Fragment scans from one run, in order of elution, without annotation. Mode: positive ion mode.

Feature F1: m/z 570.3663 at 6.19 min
567.3408 8
512.1161 6
491.2648 7
454.8219 9
447.8753 7
420.9175 7
418.3085 7
387.2796 11
387.2290 6
366.2217 7
364.2878 7
362.6619 8
349.0795 7
334.1574 7
311.1467 6
311.1221 7
249.1808 7
238.1989 7
228.1888 8
207.9944 6
185.0774 8
184.0736 100
162.1442 9
133.0983 7
131.0809 8
124.9967 14
105.1136 6
104.1067 19

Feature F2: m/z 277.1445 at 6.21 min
254.0610 21
243.9279 21
238.8691 22
233.0365 40
221.0339 32
203.0199 26
192.1466 21
191.0246 35
182.9381 21
175.0442 21
171.0805 26
167.0396 22
158.9964 43
157.0982 22
156.0359 41
150.0135 21
149.0199 37
147.1180 22
147.0303 21
146.1099 21
143.0756 24
138.9729 24
131.0028 100
124.0307 22
118.0300 21
110.9777 20
91.0615 21
91.0425 25

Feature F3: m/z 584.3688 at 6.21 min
544.3562 16
526.2864 41
525.2798 100
482.2641 12
481.2613 24
423.9405 10
412.2012 10
378.8435 11
371.0862 11
371.0248 10
368.1910 12
367.2157 18
367.1912 13
356.1955 10
347.2453 10
335.1442 11
328.1062 10
311.1188 10
305.1521 12
302.1558 11
263.1626 10
251.1289 10
240.1026 13
220.9333 11
194.9318 10
182.0912 11
150.0110 10
107.9669 12

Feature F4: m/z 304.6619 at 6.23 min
301.1485 24
289.1498 23
286.0024 34
285.1133 26
267.1290 26
259.0976 33
240.0999 44
240.0308 38
239.0844 23
210.9678 34
192.9583 100
184.0738 98
180.9622 43
162.9487 35
159.1134 28
154.9398 61
147.1196 32
136.9308 30
131.0863 31
130.9977 33
125.0005 42
121.1018 33
119.0898 28
112.9899 42
105.0769 25
104.1060 88
93.0705 29
91.0539 22

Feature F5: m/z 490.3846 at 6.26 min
473.3611 9
472.3510 12
443.2253 8
410.8326 9
401.9025 9
321.1714 9
319.1900 11
313.2812 8
312.2583 17
309.1386 9
305.1738 10
295.1091 9
258.2526 9
255.9964 12
252.1432 20
220.9658 9
178.1068 22
155.0743 10
149.1348 8
133.1029 12
132.1027 46
125.0991 11
121.1026 9
106.1117 8
105.1107 19
104.1078 100
98.9846 10
95.0855 9

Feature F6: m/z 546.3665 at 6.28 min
528.3397 10
363.2878 7
258.1086 5
185.0780 9
184.0740 100
125.0006 9
104.1067 40

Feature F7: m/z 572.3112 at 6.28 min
570.3513 16
510.2625 9
465.2752 8
465.2339 9
387.2905 29
372.7976 8
351.2206 9
350.2218 8
292.1862 8
260.0561 8
257.1598 10
249.0327 8
204.1036 9
184.0743 100
173.1354 9
173.0238 13
172.1231 8
155.0129 12
147.1153 14
143.0826 9
131.0832 9
121.1025 8
118.0710 9
117.0719 10
109.0988 10
104.1069 17
98.9817 9
91.0576 9

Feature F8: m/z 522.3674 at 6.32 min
503.1445 5
490.2822 6
478.2563 6
465.1772 5
460.2570 5
435.2426 5
405.0087 6
401.0374 6
345.2790 5
305.2948 7
304.8916 6
301.1052 5
294.2143 6
264.1192 8
262.9303 5
258.1139 11
194.0826 7
193.0830 7
187.0743 5
186.0767 7
185.0767 13
184.0741 100
166.0551 6
147.9827 5
125.0992 8
124.9990 6
123.0421 5
104.1082 6

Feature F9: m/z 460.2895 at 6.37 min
451.2218 5
433.2129 7
419.2244 7
418.2450 22
417.4868 5
417.2380 100
399.2243 7
338.2650 8
337.2741 8
332.1052 4
309.1805 4
294.1048 4
284.2934 4
267.2841 7
266.2871 8
249.1270 5
236.1638 5
195.0034 11
193.0801 5
176.9920 51
166.9049 4
156.9460 5
145.9976 23
141.0238 5
125.1013 6
120.9669 17
104.1284 5
104.1081 5

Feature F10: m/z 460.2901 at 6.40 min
457.2954 7
451.1960 7
437.2747 9
419.2396 11
418.2419 33
417.2365 100
400.2315 7
399.2396 9
373.8744 6
338.1565 7
337.2686 9
327.1514 7
325.1747 8
313.2002 7
297.0952 7
291.1361 6
266.2806 7
255.1246 8
251.0941 6
250.1804 7
237.1128 9
210.9653 7
199.0882 6
195.0087 22
176.9939 65
162.9816 7
145.9976 16
120.9668 9

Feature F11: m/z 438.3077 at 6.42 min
422.2985 5
420.2957 5
364.2688 6
311.1852 4
284.2937 23
267.2889 40
266.9271 4
266.2832 100
254.1180 4
242.1620 4
242.1248 5
240.9217 4
227.1137 4
217.0925 6
211.9653 4
179.1490 7
161.9668 4
155.0107 9

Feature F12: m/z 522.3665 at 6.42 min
504.3363 9
461.3000 4
359.1795 4
354.1283 5
339.2891 13
291.1530 4
267.0734 4
199.0403 5
185.0747 9
184.9492 4
184.0748 100
155.0152 5
104.1067 25

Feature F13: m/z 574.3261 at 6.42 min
402.3022 10
391.3148 10
390.3088 42
389.3068 100
388.2890 7
314.2787 5
304.1444 6
260.9040 6
245.1909 6
233.1547 5
231.1746 5
221.2290 5
193.1574 5
185.0719 10
184.0737 54
175.1441 6
173.1315 7
173.0212 10
147.1205 6
131.0902 7
123.1167 6
121.1012 16
119.0858 8
106.0563 6
104.1088 7
98.9824 6
95.0835 5
93.0697 10

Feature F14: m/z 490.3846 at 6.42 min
488.7359 8
487.2763 9
465.0949 8
462.2323 11
433.2554 9
386.2230 9
378.8238 9
375.2531 8
349.1723 13
344.1294 10
344.0814 12
327.2593 8
322.0955 12
297.8433 14
263.1558 8
252.0788 11
247.1675 10
231.1020 10
195.0956 9
177.0958 8
159.0346 12
151.1122 10
140.0635 11
138.0663 9
133.1051 13
132.1018 46
123.0816 11
104.1072 100

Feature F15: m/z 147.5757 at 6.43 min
136.0626 4
135.1048 100
134.0967 18
123.9635 11
114.0341 4
100.1163 4

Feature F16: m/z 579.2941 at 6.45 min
577.3910 36
576.3829 70
562.3108 9
503.2551 10
482.2983 11
409.8967 10
367.2236 10
355.2337 10
354.2679 33
353.2668 100
341.0453 13
327.0981 9
315.2424 11
314.2961 12
313.2703 15
307.8658 9
305.0143 9
280.9244 9
273.1207 9
270.0313 9
269.0674 14
250.0007 9
230.9960 18
181.1013 10
169.0507 10
149.0204 16
123.1213 13
115.0351 9

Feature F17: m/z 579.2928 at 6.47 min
577.3921 50
576.3798 29
533.4002 10
481.3133 18
461.2784 22
436.0765 11
395.2773 16
354.3340 13
354.2669 33
353.2669 100
342.0317 11
341.0495 12
325.1599 11
292.1214 11
251.1032 12
249.0083 11
247.1141 11
230.9902 18
207.0023 10
195.0065 11
187.1147 11
173.1375 11
167.0307 11
147.1194 10
126.9958 12
123.0440 12
115.0372 11
105.0706 21

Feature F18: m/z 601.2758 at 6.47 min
562.9952 60
558.6499 61
525.3186 85
523.8372 63
522.7537 60
515.7564 68
492.1909 69
439.8665 64
438.2194 67
432.8368 65
425.2561 78
418.1985 69
373.2239 61
361.2264 58
353.1961 76
321.2280 65
306.0213 58
305.1307 93
294.0634 63
281.1746 100
265.2745 63
260.9231 57
249.0827 65
181.1013 76
174.0185 56
137.0182 64
133.1050 58
95.0854 76

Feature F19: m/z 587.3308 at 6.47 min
585.2535 58
541.1823 58
529.3036 70
486.2749 59
455.8915 56
445.2841 80
428.2038 55
406.2864 53
405.3009 89
395.0293 79
388.1415 64
387.2089 65
371.2220 61
355.1549 65
347.2817 62
331.2622 70
307.1608 100
304.7206 61
300.9181 67
294.9821 80
289.2204 86
219.1056 56
200.9568 83
195.1288 83
189.9045 82
150.0131 59
107.0834 71
103.0406 64

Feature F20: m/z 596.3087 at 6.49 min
536.2821 8
535.2799 23
526.2291 8
511.2716 16
510.2660 31
509.2628 100
507.2189 14
492.2528 9
491.2520 29
430.3046 8
429.2955 13
411.2870 11
390.3141 10
389.3061 38
282.0351 9
207.9987 30
195.0000 22
189.9899 17
184.0721 17
176.9922 11
173.1299 8
158.9594 8
141.0167 9
135.1171 10
134.1012 8
120.9659 35
119.0897 8
104.1069 17

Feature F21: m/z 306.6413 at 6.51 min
282.9935 19
281.1118 25
263.9057 40
246.9949 40
239.0937 23
233.0932 26
228.9759 26
225.0770 24
223.9639 21
216.0560 19
212.2322 24
210.9707 33
192.9594 100
190.9650 19
189.0420 19
185.0140 19
172.9507 27
172.8839 23
154.9426 45
140.9199 19
137.0535 25
136.9326 88
129.0700 19
122.1100 22
121.1081 19
107.0878 32
104.1143 36

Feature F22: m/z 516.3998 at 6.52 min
513.3422 12
457.2787 10
412.1407 12
403.2682 11
389.2448 9
367.1099 11
349.1913 11
345.3011 9
338.9367 19
334.2086 15
316.9236 15
310.3015 11
309.2787 8
267.9135 9
264.1967 10
263.1594 10
240.9931 18
235.0520 12
220.0337 15
181.0883 15
181.0320 15
179.1758 12
149.1276 8
140.1390 16
133.1053 10
132.1024 45
107.9648 9
104.1078 100

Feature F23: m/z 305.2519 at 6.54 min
301.1639 16
287.1466 24
252.9393 21
247.0990 17
247.0020 20
245.8929 18
237.0854 20
228.9894 28
210.9716 20
192.9646 19
190.9623 21
184.0759 16
172.9554 30
172.0920 18
154.9404 57
148.0045 22
137.9356 18
136.9310 100
133.0135 17
121.1005 22
118.9208 20
111.0805 17
109.1010 19
105.0770 17
104.1082 22
95.0836 17
93.0695 17
91.0542 25

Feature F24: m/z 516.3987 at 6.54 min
501.3515 43
464.8981 41
459.2683 40
423.9283 45
413.2283 38
383.8106 36
376.8359 53
374.8643 42
359.8517 35
349.1207 50
344.0782 42
342.7615 57
324.0920 39
314.1556 42
307.1823 35
262.0242 36
259.0848 38
243.9495 37
223.0921 44
167.0799 35
158.9671 53
135.1219 38
132.0969 42
125.0213 42
123.1149 38
123.0420 36
105.1137 41
104.1081 100

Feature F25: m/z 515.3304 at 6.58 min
515.3240 100
457.2272 10
419.1962 9
405.2886 10
370.9901 15
356.8789 11
344.9311 10
342.9528 12
332.8708 11
332.2683 9
305.2114 9
295.1089 10
289.9251 14
259.0878 13
255.1436 12
253.1480 10
247.9629 10
227.0418 11
217.1307 13
203.0501 20
195.0623 11
193.0828 9
184.0838 14
175.0125 9
174.9361 9
146.9795 12
109.0988 11
104.1081 11

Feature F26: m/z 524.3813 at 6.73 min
522.2997 11
463.8258 9
419.3228 8
396.8996 8
395.4850 8
379.1224 9
377.2106 10
367.2814 10
350.2408 8
350.1588 8
344.8722 9
341.3059 9
329.2174 8
313.2743 9
307.9256 10
284.2335 8
262.9334 9
259.1136 9
258.1055 11
247.1302 8
225.0731 9
197.0828 11
194.0936 9
191.1080 11
185.0760 9
184.0745 100
179.0719 9
171.9901 8

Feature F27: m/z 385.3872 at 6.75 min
383.2658 9
369.8793 8
368.1971 11
367.2011 7
346.2075 10
327.8790 13
326.3332 11
325.3304 37
325.2105 8
325.0239 9
324.3275 100
324.1921 13
323.1394 12
296.1047 8
265.1042 9
263.9637 9
195.0901 16
190.1681 8
185.0057 7
167.0874 9
162.1037 9
161.1296 9
139.0831 11
135.0871 11
115.0566 9
109.1030 11
109.0656 9
95.0874 9

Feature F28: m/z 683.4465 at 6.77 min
683.4379 100
680.2884 9
675.8007 11
604.1519 11
601.2839 16
574.7960 9
540.8125 11
539.1985 10
537.1579 11
520.8495 11
519.8734 9
506.8513 9
502.8984 12
490.7267 9
486.8109 10
481.1892 12
422.8345 11
407.1979 12
385.1444 17
381.1865 10
373.2335 18
369.2212 16
363.2001 10
301.1359 13
223.0978 16
215.1704 13
123.0839 16
98.9825 14

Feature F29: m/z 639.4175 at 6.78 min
637.3953 48
624.7569 43
619.1288 42
519.2792 35
486.8680 36
466.8521 38
459.3019 47
437.1997 44
405.0202 39
398.2281 36
391.1707 33
383.2135 35
374.2554 65
371.1664 44
363.2760 44
363.2056 59
361.2003 63
336.1210 66
335.1235 44
329.2033 100
326.1802 35
325.1710 45
293.1845 68
293.1021 58
288.9128 39
250.1048 33
123.0772 55
110.0696 36

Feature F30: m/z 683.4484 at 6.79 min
681.3478 80
613.2304 69
602.7000 82
548.3474 85
546.4317 77
544.7536 68
508.8337 72
499.2677 63
488.2742 77
453.9479 66
450.0553 77
431.1537 68
398.2441 79
393.1531 80
373.2458 71
365.1560 74
354.2145 72
338.9730 71
335.1294 63
301.1360 66
282.1836 83
255.1023 79
251.1287 72
215.1441 85
193.0911 71
158.9544 71
134.0943 100
104.1081 88

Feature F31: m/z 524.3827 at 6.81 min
524.3763 14
506.3604 10
341.3068 6
258.1095 7
185.0757 5
184.1085 4
184.0738 100
104.1075 29

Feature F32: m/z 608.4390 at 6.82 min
606.2859 10
579.7779 9
561.1410 7
543.8430 7
541.3629 8
507.2946 7
506.2820 7
468.0865 8
448.2497 7
430.8889 12
397.2316 8
393.2000 8
389.2284 10
347.1853 8
331.2199 7
329.1994 8
319.1696 10
278.0465 11
272.9990 8
271.1181 8
270.3192 11
195.0093 8
184.0743 100
164.0783 10
133.0683 8
125.0010 12
107.0855 9
104.1080 8

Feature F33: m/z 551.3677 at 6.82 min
489.2972 63
473.3661 82
461.2673 56
452.3080 35
442.4875 34
372.8588 34
348.3210 33
342.3078 35
309.1381 31
302.9723 57
296.1523 41
270.3196 39
237.1401 32
226.9606 33
221.1104 35
220.9359 55
185.0813 33
184.0722 100
179.0663 31
173.0209 46
170.9318 36
163.0220 36
158.9642 40
137.0928 45
128.9523 41
126.9577 34
115.9641 41
108.0577 32

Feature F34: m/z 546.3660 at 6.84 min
488.2833 46
487.2757 100
485.2617 14
457.3289 19
451.9949 16
416.1211 15
412.8554 16
394.8712 16
364.8744 17
341.3218 16
341.2924 17
301.1530 17
292.2405 16
279.2059 18
277.1745 18
269.0903 14
263.1234 18
230.9355 16
207.9989 35
194.0489 20
184.0699 16
158.9643 17
146.9824 40
146.0231 15
136.9228 19
133.0867 21
121.1047 16
104.1064 83

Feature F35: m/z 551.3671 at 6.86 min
548.2943 46
534.7946 42
530.2663 41
458.8118 49
441.3125 63
436.9253 45
390.9033 57
371.1627 43
367.3244 50
349.1985 42
348.1877 39
342.3083 43
339.1710 46
309.1945 40
308.1491 41
300.9171 50
275.1112 41
247.0957 50
223.1038 74
220.9303 39
195.0012 42
192.9501 41
184.0747 100
135.0062 45
120.9691 50
107.9689 55
107.0692 50
93.0722 48

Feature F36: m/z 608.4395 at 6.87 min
606.4293 8
606.1981 7
605.4258 18
563.3077 9
502.7870 7
496.8607 7
482.3579 11
480.4999 7
456.8232 7
437.7910 7
437.2249 7
426.8488 7
387.2721 7
365.1600 8
360.8866 9
351.2321 8
339.1490 10
327.1940 7
325.1998 7
321.1963 7
321.0394 8
295.1535 9
271.1185 7
269.1396 9
194.0880 10
185.0770 10
184.0740 100
104.1063 8

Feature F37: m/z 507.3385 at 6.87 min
505.3716 64
505.3204 47
505.2891 58
481.2636 63
458.8199 58
423.1499 46
417.2997 46
412.8500 57
397.3392 47
392.4078 59
382.8320 57
367.8727 53
363.2212 65
361.2686 45
349.1985 51
337.1363 54
322.9929 69
319.2341 51
318.1398 100
306.8543 49
278.1896 55
263.1948 69
261.1421 66
249.1459 61
192.0858 59
189.1267 63
146.9868 51
136.0464 63

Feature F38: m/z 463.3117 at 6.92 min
463.3063 97
461.3173 18
404.2996 16
392.2931 41
392.2184 18
377.8174 14
371.8837 15
338.8631 17
338.1674 15
313.9084 14
312.3262 33
294.3169 100
294.0671 19
283.1104 14
279.0665 16
257.1343 19
224.9117 16
204.1064 17
197.0435 19
194.9400 16
175.0282 18
169.1000 19
142.0276 19
127.0745 15
125.0946 14
112.1126 19
109.0988 19
98.9823 21

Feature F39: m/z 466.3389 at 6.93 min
463.2999 6
448.3199 4
392.2931 9
313.3332 4
312.3268 20
295.3200 23
294.3162 100
198.0535 4
193.0829 5
155.0125 8
142.0289 7

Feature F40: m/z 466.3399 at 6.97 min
466.3354 7
464.3087 6
463.3102 5
450.3216 5
448.3190 6
392.2929 9
344.1850 6
332.1234 5
321.1928 5
321.0965 5
313.3330 19
312.3282 42
296.3308 6
295.3192 34
294.3163 100
265.1420 7
249.1396 6
248.1355 5
243.0425 5
240.9281 6
239.0905 5
155.0080 11
142.0262 8
127.1127 5
126.1229 5
123.0817 5
111.1161 9
95.0642 5

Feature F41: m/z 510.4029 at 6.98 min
508.3537 8
507.3382 9
449.2498 10
381.3771 8
378.9054 9
373.2476 10
370.1627 9
351.1649 8
328.3297 12
321.1678 9
309.0931 9
295.9028 8
294.1902 9
292.8911 8
285.7150 12
283.1508 7
253.2875 8
185.0762 10
184.0723 41
181.0293 9
180.2322 8
169.1984 9
167.9813 17
167.0695 9
166.0664 8
125.0012 11
105.1088 15
104.1071 100

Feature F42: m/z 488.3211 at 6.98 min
485.3413 19
447.2692 23
446.2674 29
445.2690 100
432.2415 11
431.2118 13
401.2085 12
387.1469 11
365.3035 15
351.1911 15
305.1416 12
304.1030 20
303.2880 20
300.9324 11
294.3335 12
292.8093 14
262.9207 19
250.1647 15
235.1313 12
220.0290 16
210.9671 13
192.0859 14
182.1127 11
176.9931 45
136.0813 14
135.1195 20
120.9625 16
109.1030 13

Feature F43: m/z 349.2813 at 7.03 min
289.2579 4
205.1598 8
194.1683 4
193.1576 6
181.1390 4
180.1470 35
179.1437 100
165.1227 5
153.1299 4
149.0934 4
145.1050 5
137.1046 4
135.0805 4
131.0862 5
123.0801 12
119.0852 4
110.0675 5
109.1029 9
109.0649 8
93.0678 4

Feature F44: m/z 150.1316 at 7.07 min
150.1287 12
136.1087 8
135.1049 100
134.0973 60
120.0818 22

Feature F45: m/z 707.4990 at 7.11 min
635.4222 6
618.1338 5
606.7276 7
589.2038 6
503.8047 6
437.1789 7
389.2326 6
379.2927 6
379.2462 5
379.1919 9
378.1966 7
377.3217 6
377.2567 9
377.1671 6
376.2556 8
375.2475 28
374.2361 14
373.2512 12
357.2511 5
356.2310 25
355.2234 100
353.3161 6
353.2192 7
349.2654 6
337.2055 6
327.1837 6
253.1417 6
174.9387 7

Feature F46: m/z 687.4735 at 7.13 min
683.4687 9
619.7627 9
612.7769 14
593.3461 13
588.7111 12
587.8133 15
574.9534 9
528.4802 16
486.2357 12
432.8040 12
429.2384 11
405.2845 8
398.8797 17
383.4628 12
379.1957 11
356.2235 26
355.2214 100
354.0609 10
353.2413 18
350.8813 12
340.1428 11
332.9542 10
308.2397 14
304.9641 19
280.9046 13
279.1595 16
278.9036 9
121.0675 18

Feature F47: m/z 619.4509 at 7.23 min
616.3787 44
595.3209 62
589.2715 79
587.1960 81
581.1978 68
551.2386 56
478.8566 37
461.0865 67
459.3404 58
456.8571 43
443.2418 42
437.2955 54
422.8592 46
416.8850 46
412.7830 63
366.8961 58
357.1647 100
350.2182 44
337.1289 59
309.1559 53
309.1314 52
292.2408 73
291.2176 53
261.1549 80
220.0673 64
184.0649 63
132.9904 62
104.9545 38

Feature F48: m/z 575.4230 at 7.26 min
573.3276 85
452.7743 77
439.7169 78
438.3200 59
417.9057 56
405.2247 100
397.8352 77
391.3362 66
389.7905 60
389.3192 66
387.6717 68
379.8318 54
377.1950 81
376.2101 72
361.0076 63
355.1704 66
343.3326 62
343.1999 72
343.0008 85
335.9242 54
320.8968 51
315.2923 54
308.9041 100
268.9666 54
243.9462 65
237.1068 60
233.1093 91
185.0978 77

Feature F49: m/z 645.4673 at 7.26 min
583.2051 24
556.3247 26
549.1754 21
477.3337 21
474.9583 29
472.7835 21
460.2196 25
434.6570 30
425.2715 31
424.3092 25
419.3308 34
376.3143 25
374.9258 23
364.8672 20
344.9090 28
308.8901 33
294.9039 31
285.1064 33
281.1450 20
272.8909 21
239.0874 34
238.9274 29
225.1669 25
175.9566 21
158.9644 30
132.1036 88
105.1096 30
104.1067 100

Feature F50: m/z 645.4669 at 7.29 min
643.1116 17
637.0445 22
609.1967 19
513.8611 21
494.3756 19
443.7955 25
440.8113 30
425.2940 24
421.6819 23
416.8530 20
398.8922 24
396.8676 22
362.8517 35
354.2037 40
353.2082 24
337.2498 30
319.1383 26
313.1794 31
311.0979 25
305.9245 31
226.9551 25
200.9488 20
132.9653 32
132.1028 100
128.9051 24
127.0791 26
105.1117 25
104.1075 87

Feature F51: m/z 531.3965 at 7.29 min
528.3575 100
436.2520 75
436.1855 61
422.8433 100
394.1644 99
393.0668 79
385.1938 81
385.1644 85
362.2341 58
361.2727 73
361.1592 69
360.9134 76
359.9953 60
351.8517 88
351.2062 75
330.8880 60
301.1432 48
287.1096 45
269.0843 66
262.9174 57
249.1932 63
246.9489 60
222.8782 63
221.0843 88
192.1053 66
162.9436 84
142.9424 91
122.0727 94

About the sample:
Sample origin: Acropora yongei
Mass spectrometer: maXis
Material: coral tissue extract
Extract: 70% methanol
Method: C18 UPLC, positive ESI, maXis Q-TOF
Project: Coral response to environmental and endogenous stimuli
